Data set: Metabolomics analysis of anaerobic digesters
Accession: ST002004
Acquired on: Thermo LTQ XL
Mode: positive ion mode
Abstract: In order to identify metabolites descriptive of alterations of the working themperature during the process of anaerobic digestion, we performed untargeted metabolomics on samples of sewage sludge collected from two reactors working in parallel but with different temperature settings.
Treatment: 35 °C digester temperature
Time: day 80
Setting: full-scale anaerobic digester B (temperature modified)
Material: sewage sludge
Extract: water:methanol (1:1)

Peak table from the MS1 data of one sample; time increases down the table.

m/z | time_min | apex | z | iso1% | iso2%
59.061 | 10.30 | 1.6e4 | - | - | -
571.219 | 10.30 | 1.3e4 | - | - | -
167.110 | 10.30 | 1.0e4 | - | - | -
165.113 | 10.31 | 4.0e5 | - | - | -
341.023 | 10.31 | 3.9e5 | - | - | -
570.163 | 10.31 | 3.8e4 | - | - | -
343.019 | 10.31 | 3.8e4 | - | - | -
171.149 | 10.31 | 3.8e4 | - | - | -
150.094 | 10.31 | 1.7e4 | - | - | -
274.274 | 10.31 | 1.6e4 | - | - | -
242.087 | 10.31 | 1.3e4 | - | - | -
286.107 | 10.32 | 3.7e4 | - | - | -
277.052 | 10.32 | 3.4e4 | - | - | -
170.128 | 10.32 | 2.9e4 | - | - | -
320.086 | 10.32 | 2.8e4 | - | - | -
204.141 | 10.32 | 1.2e4 | - | - | -
401.036 | 10.34 | 1.6e4 | - | - | -
104.107 | 10.34 | 1.2e4 | - | - | -
64.015 | 10.35 | 3.6e5 | - | - | -
158.996 | 10.35 | 4.1e4 | - | - | -
218.033 | 10.35 | 2.7e4 | - | - | -
643.084 | 10.35 | 2.6e4 | - | - | -
260.044 | 10.35 | 1.7e4 | - | - | -
194.117 | 10.35 | 1.3e4 | - | - | -
165.109 | 10.37 | 2.9e5 | 1 | 5 | -
123.091 | 10.37 | 1.5e5 | 1 | 7 | -
164.114 | 10.37 | 5.7e4 | - | - | -
164.117 | 10.37 | 1.7e4 | - | - | -
567.328 | 10.37 | 1.6e4 | - | - | -
479.276 | 10.37 | 1.3e4 | - | - | -
347.167 | 10.37 | 8.3e3 | - | - | -
226.122 | 10.38 | 2.3e4 | - | - | -
199.039 | 10.38 | 2.0e4 | - | - | -
523.302 | 10.38 | 1.4e4 | - | - | -
176.139 | 10.40 | 2.7e5 | - | - | -
166.106 | 10.40 | 1.6e5 | - | - | -
449.216 | 10.40 | 8.2e4 | - | - | -
181.028 | 10.40 | 6.4e4 | - | - | -
140.001 | 10.40 | 6.3e4 | - | - | -
192.141 | 10.40 | 6.2e4 | - | - | -
263.178 | 10.40 | 6.2e4 | - | - | -
136.940 | 10.40 | 5.8e4 | - | - | -
101.071 | 10.40 | 5.3e4 | - | - | -
281.189 | 10.40 | 4.4e4 | - | - | -
378.979 | 10.40 | 2.5e4 | - | - | -
158.012 | 10.40 | 2.1e4 | - | - | -
214.083 | 10.40 | 8.1e3 | - | - | -
196.952 | 10.41 | 3.0e4 | - | - | -
553.207 | 10.41 | 9.4e3 | - | - | -
219.017 | 10.43 | 4.4e4 | - | - | -
246.206 | 10.43 | 3.6e4 | - | - | -
116.070 | 10.43 | 3.2e4 | - | - | -
178.125 | 10.43 | 3.0e4 | - | - | -
81.988 | 10.43 | 2.8e4 | - | - | -
201.026 | 10.44 | 1.9e4 | - | - | -
77.071 | 10.44 | 1.3e4 | - | - | -
363.005 | 10.46 | 4.6e4 | - | - | -
218.943 | 10.46 | 2.0e4 | - | - | -
146.094 | 10.46 | 1.7e4 | - | - | -
551.354 | 10.46 | 1.3e4 | - | - | -
278.955 | 10.46 | 1.3e4 | - | - | -
609.176 | 10.47 | 2.8e4 | - | - | -
222.004 | 10.47 | 2.2e4 | - | - | -
309.099 | 10.49 | 2.1e5 | 1 | 8 | 6
593.201 | 10.49 | 1.6e5 | - | - | -
180.978 | 10.49 | 9.6e4 | - | - | -
326.068 | 10.49 | 3.5e4 | - | - | -
450.649 | 10.49 | 2.7e4 | - | - | -
463.302 | 10.49 | 2.1e4 | - | - | -
347.032 | 10.50 | 2.8e5 | 1 | 8 | 6
262.981 | 10.50 | 1.0e5 | - | - | -
331.081 | 10.50 | 4.3e4 | - | - | -
240.999 | 10.50 | 4.1e4 | - | - | -
406.073 | 10.50 | 2.4e4 | - | - | -
308.087 | 10.50 | 2.3e4 | - | - | -
156.042 | 10.50 | 2.0e4 | - | - | -
452.633 | 10.50 | 1.9e4 | - | - | -
106.971 | 10.50 | 1.9e4 | - | - | -
369.014 | 10.52 | 1.0e5 | - | - | -
88.075 | 10.52 | 5.4e4 | - | - | -
451.017 | 10.52 | 3.4e4 | - | - | -
308.103 | 10.52 | 2.7e4 | - | - | -
391.103 | 10.52 | 2.0e4 | - | - | -
325.067 | 10.52 | 1.4e4 | - | - | -
140.068 | 10.53 | 1.2e5 | - | - | -
277.062 | 10.53 | 3.3e4 | - | - | -
121.974 | 10.53 | 2.2e4 | - | - | -
366.055 | 10.53 | 1.6e4 | - | - | -
80.948 | 10.55 | 1.2e5 | - | - | -
82.945 | 10.55 | 3.2e4 | - | - | -
286.971 | 10.55 | 1.7e4 | - | - | -
186.958 | 10.56 | 2.9e4 | - | - | -
268.096 | 10.56 | 2.1e4 | - | - | -
414.076 | 10.56 | 1.8e4 | - | - | -
299.044 | 10.57 | 4.3e4 | - | - | -
62.981 | 10.57 | 1.7e4 | - | - | -
186.921 | 10.59 | 3.2e4 | - | - | -
186.974 | 10.59 | 3.0e4 | - | - | -
477.205 | 10.59 | 2.0e4 | - | - | -
775.088 | 10.59 | 1.5e4 | - | - | -
186.991 | 10.60 | 2.3e5 | - | - | -
499.187 | 10.60 | 3.5e4 | - | - | -
543.150 | 10.60 | 3.0e4 | - | - | -
165.009 | 10.60 | 2.7e4 | - | - | -
240.104 | 10.60 | 2.2e4 | - | - | -
204.967 | 10.60 | 2.2e4 | - | - | -
104.988 | 10.62 | 1.4e5 | - | - | -
186.990 | 10.62 | 1.2e5 | - | - | -
611.082 | 10.62 | 7.9e4 | - | - | -
104.985 | 10.62 | 5.9e4 | - | - | -
530.082 | 10.62 | 2.2e4 | - | - | -
381.047 | 10.62 | 1.7e4 | - | - | -
447.076 | 10.63 | 3.1e5 | 1 | 12 | -
105.023 | 10.63 | 9.9e4 | - | - | -
105.007 | 10.63 | 9.5e4 | - | - | -
104.976 | 10.63 | 9.4e4 | - | - | -
239.112 | 10.63 | 4.4e4 | - | - | -
187.032 | 10.63 | 4.2e4 | - | - | -
239.102 | 10.63 | 3.7e4 | - | - | -
268.987 | 10.63 | 2.7e4 | - | - | -
105.117 | 10.63 | 2.0e4 | - | - | -
568.176 | 10.65 | 3.3e4 | - | - | -
367.069 | 10.65 | 2.7e4 | - | - | -
269.006 | 10.66 | 1.4e5 | - | - | -
268.977 | 10.66 | 5.5e4 | - | - | -
693.086 | 10.66 | 4.2e4 | - | - | -
165.010 | 10.66 | 3.4e4 | - | - | -
268.097 | 10.66 | 2.9e4 | - | - | -
241.000 | 10.66 | 2.2e4 | - | - | -
173.787 | 10.66 | 1.6e4 | - | - | -
268.991 | 10.68 | 1.2e5 | - | - | -
521.168 | 10.68 | 3.1e4 | - | - | -
254.982 | 10.68 | 2.5e4 | - | - | -
106.996 | 10.69 | 5.8e4 | - | - | -
529.078 | 10.70 | 1.1e5 | - | - | -
90.977 | 10.70 | 2.0e4 | - | - | -
106.971 | 10.70 | 1.6e4 | - | - | -
352.005 | 10.72 | 2.5e5 | - | - | -
194.591 | 10.72 | 1.9e4 | - | - | -
679.015 | 10.73 | 1.3e5 | - | - | -
330.061 | 10.73 | 2.2e4 | - | - | -
66.149 | 10.73 | 2.2e4 | - | - | -
104.743 | 10.73 | 1.6e4 | - | - | -
268.992 | 10.75 | 1.2e5 | - | - | -
490.963 | 10.75 | 2.9e4 | - | - | -
164.029 | 10.75 | 2.5e4 | - | - | -
105.242 | 10.75 | 1.6e4 | - | - | -
186.975 | 10.76 | 4.9e4 | - | - | -
187.069 | 10.76 | 4.8e4 | - | - | -
105.001 | 10.76 | 4.6e4 | - | - | -
105.001 | 10.76 | 4.0e4 | - | - | -
61.310 | 10.76 | 2.8e4 | - | - | -
105.007 | 10.78 | 1.2e5 | - | - | -
82.026 | 10.78 | 1.1e5 | - | - | -
186.985 | 10.78 | 4.9e4 | - | - | -
326.067 | 10.78 | 3.2e4 | - | - | -
104.971 | 10.78 | 2.5e4 | - | - | -
597.010 | 10.79 | 2.8e5 | 1 | 20 | -
186.987 | 10.79 | 7.1e4 | - | - | -
680.017 | 10.79 | 2.6e4 | - | - | -
104.945 | 10.79 | 1.8e4 | - | - | -
105.018 | 10.79 | 1.7e4 | - | - | -
516.011 | 10.81 | 8.8e4 | 1 | 24 | -
186.921 | 10.81 | 4.2e4 | - | - | -
74.096 | 10.81 | 2.1e4 | - | - | -
761.019 | 10.82 | 6.9e4 | - | - | -
268.974 | 10.82 | 3.1e4 | - | - | -
186.977 | 10.82 | 2.7e4 | - | - | -
268.986 | 10.83 | 5.2e4 | - | - | -
353.006 | 10.83 | 5.1e4 | - | - | -
186.959 | 10.83 | 4.6e4 | - | - | -
435.010 | 10.83 | 3.2e4 | - | - | -
186.999 | 10.85 | 2.9e5 | - | - | -
186.992 | 10.85 | 2.7e5 | - | - | -
269.004 | 10.85 | 1.8e5 | - | - | -
268.992 | 10.85 | 1.7e5 | - | - | -
187.003 | 10.85 | 7.0e4 | - | - | -
331.081 | 10.85 | 6.1e4 | - | - | -
268.982 | 10.85 | 5.4e4 | - | - | -
165.010 | 10.85 | 4.5e4 | - | - | -
508.990 | 10.85 | 2.3e4 | - | - | -
246.951 | 10.86 | 4.5e4 | - | - | -
408.960 | 10.86 | 4.4e4 | - | - | -
268.987 | 10.86 | 4.1e4 | - | - | -
268.870 | 10.86 | 2.8e4 | - | - | -
762.021 | 10.86 | 2.0e4 | - | - | -
326.957 | 10.88 | 4.2e4 | - | - | -
104.977 | 10.89 | 9.2e4 | - | - | -
269.012 | 10.91 | 4.6e4 | - | - | -
325.069 | 10.91 | 3.0e4 | - | - | -
254.983 | 10.91 | 2.5e4 | - | - | -
187.004 | 10.92 | 8.7e4 | - | - | -
325.073 | 10.92 | 4.6e4 | - | - | -
268.978 | 10.92 | 4.2e4 | - | - | -
332.074 | 10.92 | 3.8e4 | - | - | -
186.983 | 10.92 | 3.4e4 | - | - | -
310.099 | 10.92 | 2.1e4 | - | - | -
658.091 | 10.92 | 2.1e4 | - | - | -
194.591 | 10.94 | 1.6e4 | - | - | -
162.951 | 10.95 | 6.0e4 | - | - | -
186.978 | 10.97 | 3.7e4 | - | - | -
448.980 | 10.97 | 3.6e4 | - | - | -
164.920 | 10.98 | 2.8e5 | - | - | -
410.930 | 10.98 | 7.4e4 | - | - | -
492.932 | 10.98 | 4.2e4 | - | - | -
142.938 | 10.99 | 2.8e5 | - | - | -
328.927 | 10.99 | 1.3e5 | - | - | -
156.042 | 10.99 | 2.3e4 | - | - | -
183.965 | 10.99 | 1.9e4 | - | - | -
186.991 | 11.01 | 2.0e5 | - | - | -
64.023 | 11.01 | 2.2e4 | - | - | -
93.808 | 11.01 | 1.4e4 | - | - | -
246.924 | 11.02 | 1.8e5 | - | - | -
244.954 | 11.02 | 1.3e5 | - | - | -
203.973 | 11.02 | 2.3e4 | - | - | -
451.150 | 11.02 | 1.8e4 | - | - | -
187.007 | 11.04 | 3.1e4 | - | - | -
128.953 | 11.07 | 5.3e4 | - | - | -
326.066 | 11.07 | 4.1e4 | - | - | -
187.000 | 11.08 | 1.4e5 | - | - | -
106.045 | 11.08 | 1.6e4 | - | - | -
64.015 | 11.10 | 1.1e5 | - | - | -
268.993 | 11.10 | 6.2e4 | - | - | -
96.922 | 11.10 | 1.6e4 | - | - | -
576.086 | 11.11 | 3.8e4 | - | - | -
80.948 | 11.12 | 1.7e5 | - | - | -
463.626 | 11.14 | 2.5e4 | - | - | -
595.198 | 11.14 | 2.1e4 | - | - | -
88.075 | 11.15 | 4.9e4 | - | - | -
426.988 | 11.15 | 3.3e4 | - | - | -
186.974 | 11.15 | 2.9e4 | - | - | -
551.355 | 11.15 | 1.9e4 | - | - | -
65.013 | 11.17 | 3.3e4 | - | - | -
453.136 | 11.17 | 1.5e4 | - | - | -
82.945 | 11.18 | 4.9e4 | - | - | -
187.004 | 11.20 | 2.5e4 | - | - | -
106.971 | 11.23 | 2.9e4 | - | - | -
292.959 | 11.24 | 5.5e4 | - | - | -
320.094 | 11.24 | 2.6e4 | - | - | -
186.976 | 11.24 | 2.2e4 | - | - | -
451.648 | 11.24 | 1.6e4 | - | - | -
99.360 | 11.24 | 1.3e4 | - | - | -
413.085 | 11.26 | 2.7e4 | - | - | -
597.172 | 11.26 | 2.6e4 | - | - | -
308.089 | 11.26 | 2.3e4 | - | - | -
391.102 | 11.26 | 1.9e4 | - | - | -
308.103 | 11.26 | 1.8e4 | - | - | -
325.068 | 11.26 | 1.7e4 | - | - | -
610.179 | 11.26 | 1.2e4 | - | - | -
226.988 | 11.27 | 8.0e4 | - | - | -
187.005 | 11.27 | 4.4e4 | - | - | -
374.963 | 11.27 | 3.6e4 | - | - | -
351.008 | 11.27 | 2.4e4 | - | - | -
612.986 | 11.27 | 1.5e4 | - | - | -
262.091 | 11.27 | 1.2e4 | - | - | -
375.250 | 11.28 | 1.6e4 | - | - | -
464.126 | 11.28 | 1.5e4 | - | - | -
121.974 | 11.30 | 2.0e4 | - | - | -
104.972 | 11.30 | 1.2e4 | - | - | -
104.972 | 11.30 | 9.6e3 | - | - | -
59.060 | 11.33 | 4.5e5 | - | - | -
268.977 | 11.33 | 1.8e4 | - | - | -
368.974 | 11.33 | 1.7e4 | - | - | -
106.045 | 11.33 | 1.3e4 | - | - | -
328.954 | 11.33 | 1.1e4 | - | - | -
60.044 | 11.34 | 3.5e5 | - | - | -
187.006 | 11.34 | 1.8e4 | - | - | -
330.060 | 11.34 | 1.8e4 | - | - | -
308.087 | 11.36 | 2.7e4 | - | - | -
186.976 | 11.36 | 1.6e4 | - | - | -
156.042 | 11.37 | 2.5e4 | - | - | -
451.150 | 11.37 | 2.0e4 | - | - | -
414.077 | 11.37 | 2.0e4 | - | - | -
412.081 | 11.39 | 2.1e5 | - | - | -
187.032 | 11.39 | 1.7e4 | - | - | -
61.310 | 11.39 | 1.6e4 | - | - | -
186.969 | 11.39 | 1.0e4 | - | - | -
104.989 | 11.40 | 7.0e4 | - | - | -
595.197 | 11.40 | 1.8e4 | - | - | -
366.975 | 11.42 | 1.4e5 | - | - | -
162.950 | 11.42 | 5.3e4 | - | - | -
105.007 | 11.42 | 4.0e4 | - | - | -
82.945 | 11.42 | 3.0e4 | - | - | -
105.001 | 11.42 | 1.8e4 | - | - | -
344.984 | 11.44 | 8.7e4 | - | - | -
260.928 | 11.44 | 4.0e4 | - | - | -
62.981 | 11.44 | 3.5e4 | - | - | -
173.787 | 11.44 | 1.9e4 | - | - | -
494.083 | 11.46 | 9.6e4 | - | - | -
99.360 | 11.47 | 1.5e4 | - | - | -
331.081 | 11.49 | 4.5e4 | - | - | -
180.894 | 11.49 | 1.3e4 | - | - | -
289.113 | 11.50 | 1.7e4 | - | - | -
262.981 | 11.52 | 1.2e5 | - | - | -
88.075 | 11.52 | 5.5e4 | - | - | -
64.023 | 11.52 | 2.5e4 | - | - | -
78.955 | 11.52 | 1.3e4 | - | - | -
254.983 | 11.52 | 9.2e3 | - | - | -
74.096 | 11.53 | 3.0e4 | - | - | -
448.978 | 11.55 | 5.5e4 | - | - | -
277.062 | 11.55 | 1.5e4 | - | - | -
186.958 | 11.55 | 1.5e4 | - | - | -
93.809 | 11.55 | 9.2e3 | - | - | -
530.981 | 11.56 | 2.6e4 | - | - | -
458.637 | 11.56 | 2.0e4 | - | - | -
388.036 | 11.56 | 1.2e4 | - | - | -
287.117 | 11.58 | 1.5e5 | - | - | -
308.088 | 11.58 | 2.7e4 | - | - | -
64.008 | 11.58 | 2.4e4 | - | - | -
453.136 | 11.58 | 1.6e4 | - | - | -
311.095 | 11.58 | 1.5e4 | - | - | -
308.934 | 11.58 | 1.4e4 | - | - | -
77.071 | 11.58 | 1.3e4 | - | - | -
60.044 | 11.59 | 4.3e5 | - | - | -
308.105 | 11.59 | 2.3e4 | - | - | -
269.005 | 11.59 | 2.0e4 | - | - | -
453.082 | 11.59 | 1.5e4 | - | - | -
390.099 | 11.61 | 1.9e5 | 1 | 13 | -
510.057 | 11.61 | 2.5e4 | - | - | -
286.120 | 11.62 | 1.8e4 | - | - | -
104.105 | 11.62 | 1.4e4 | - | - | -
551.355 | 11.62 | 1.2e4 | - | - | -
82.945 | 11.63 | 3.3e4 | - | - | -
420.068 | 11.63 | 1.2e4 | - | - | -
391.225 | 11.63 | 1.1e4 | - | - | -
325.073 | 11.65 | 1.0e5 | - | - | -
471.612 | 11.65 | 2.4e4 | - | - | -
268.990 | 11.65 | 1.9e4 | - | - | -
187.069 | 11.65 | 8.3e3 | - | - | -
463.624 | 11.66 | 4.6e4 | - | - | -
148.060 | 11.66 | 2.6e4 | - | - | -
611.355 | 11.66 | 1.9e4 | - | - | -
279.159 | 11.66 | 1.7e4 | - | - | -
204.967 | 11.68 | 5.1e4 | - | - | -
615.184 | 11.68 | 3.1e4 | - | - | -
524.623 | 11.68 | 1.5e4 | - | - | -
308.079 | 11.68 | 1.3e4 | - | - | -
434.009 | 11.68 | 1.2e4 | - | - | -
491.609 | 11.69 | 2.1e4 | - | - | -
613.146 | 11.69 | 1.5e4 | - | - | -
453.084 | 11.69 | 1.3e4 | - | - | -
331.081 | 11.71 | 4.3e4 | - | - | -
219.018 | 11.71 | 2.7e4 | - | - | -
597.172 | 11.71 | 2.2e4 | - | - | -
348.048 | 11.72 | 1.7e4 | - | - | -
78.955 | 11.72 | 1.2e4 | - | - | -
194.595 | 11.72 | 1.1e4 | - | - | -
88.075 | 11.74 | 5.6e4 | - | - | -
451.616 | 11.74 | 2.3e4 | - | - | -
362.026 | 11.74 | 1.8e4 | - | - | -
610.178 | 11.74 | 1.4e4 | - | - | -
60.044 | 11.75 | 4.5e5 | - | - | -
64.008 | 11.75 | 1.4e4 | - | - | -
286.106 | 11.78 | 2.4e4 | - | - | -
220.941 | 11.78 | 1.9e4 | - | - | -
593.201 | 11.80 | 1.5e5 | - | - | -
300.946 | 11.80 | 6.7e4 | - | - | -
428.054 | 11.80 | 5.4e4 | - | - | -
452.634 | 11.80 | 4.1e4 | - | - | -
268.097 | 11.80 | 4.0e4 | - | - | -
203.972 | 11.80 | 2.9e4 | - | - | -
106.971 | 11.80 | 2.8e4 | - | - | -
202.973 | 11.80 | 1.4e4 | - | - | -
118.086 | 11.80 | 1.1e4 | - | - | -
200.023 | 11.81 | 1.6e5 | 1 | 12 | -
609.175 | 11.81 | 6.9e4 | - | - | -
242.962 | 11.81 | 3.1e4 | - | - | -
308.933 | 11.81 | 1.5e4 | - | - | -
442.961 | 11.81 | 1.2e4 | - | - | -
342.931 | 11.81 | 1.1e4 | - | - | -
346.051 | 11.82 | 1.1e5 | - | - | -
386.073 | 11.82 | 1.5e4 | - | - | -
180.987 | 11.84 | 8.6e4 | - | - | -
382.949 | 11.84 | 3.2e4 | - | - | -
451.150 | 11.84 | 2.8e4 | - | - | -
595.197 | 11.84 | 2.2e4 | - | - | -
460.622 | 11.84 | 2.1e4 | - | - | -
114.091 | 11.84 | 1.5e4 | - | - | -
308.108 | 11.84 | 1.4e4 | - | - | -
269.100 | 11.84 | 1.4e4 | - | - | -
551.354 | 11.84 | 1.1e4 | - | - | -
60.044 | 11.85 | 4.4e5 | - | - | -
611.172 | 11.85 | 1.8e4 | - | - | -
392.095 | 11.85 | 1.2e4 | - | - | -
104.982 | 11.85 | 1.1e4 | - | - | -
326.068 | 11.87 | 7.7e4 | - | - | -
144.927 | 11.87 | 2.5e4 | - | - | -
324.077 | 11.87 | 2.5e4 | - | - | -
66.149 | 11.87 | 1.6e4 | - | - | -
406.073 | 11.88 | 7.5e4 | - | - | -
594.204 | 11.88 | 3.4e4 | - | - | -
156.042 | 11.88 | 2.4e4 | - | - | -
112.895 | 11.88 | 2.0e4 | - | - | -
324.063 | 11.88 | 1.7e4 | - | - | -
268.978 | 11.88 | 1.3e4 | - | - | -
233.035 | 11.90 | 3.6e4 | - | - | -
458.636 | 11.90 | 3.2e4 | - | - | -
286.107 | 11.90 | 2.8e4 | - | - | -
255.017 | 11.90 | 2.4e4 | - | - | -
375.250 | 11.90 | 2.1e4 | - | - | -
